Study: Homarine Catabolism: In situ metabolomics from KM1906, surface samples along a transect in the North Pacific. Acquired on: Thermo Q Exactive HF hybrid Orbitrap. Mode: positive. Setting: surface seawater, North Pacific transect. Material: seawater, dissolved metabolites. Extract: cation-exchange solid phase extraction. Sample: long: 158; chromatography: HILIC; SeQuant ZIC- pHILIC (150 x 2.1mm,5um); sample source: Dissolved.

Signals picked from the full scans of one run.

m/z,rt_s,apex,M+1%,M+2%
156.102,7,4.1e4,-,-
123.492,7,3.9e4,-,-
250.892,7,6.5e4,-,-
112.089,8,4.3e4,-,-
103.132,8,4.0e4,-,-
149.014,8,4.0e4,-,-
536.166,8,2.5e4,-,-
168.158,9,7.3e4,-,-
365.104,9,5.9e4,-,-
135.102,9,5.8e4,-,-
74.131,9,5.2e4,-,-
153.139,9,4.6e4,-,-
147.959,9,4.5e4,-,-
208.191,9,3.2e4,-,-
297.914,9,3.1e4,-,-
211.108,9,3.0e4,-,-
117.113,9,2.4e4,-,-
381.897,9,2.3e4,-,-
354.099,10,4.2e4,-,-
213.931,10,2.7e4,-,-
356.280,10,2.5e4,-,-
452.296,10,2.4e4,-,-
324.217,11,3.6e4,-,-
131.090,12,1.9e4,-,-
90.111,13,2.9e4,-,-
381.385,13,2.3e4,-,-
342.108,14,6.2e4,-,-
108.045,14,1.8e4,-,-
297.043,15,2.6e4,-,-
285.201,16,6.4e4,-,-
130.065,16,2.9e4,-,-
143.107,16,1.7e4,-,-
106.066,17,3.1e4,-,-
207.018,17,2.9e4,-,-
160.023,17,2.7e4,-,-
167.107,17,2.5e4,-,-
96.056,18,7.4e4,-,-
127.073,18,6.4e4,-,-
85.052,18,5.6e4,-,-
120.056,18,5.1e4,-,-
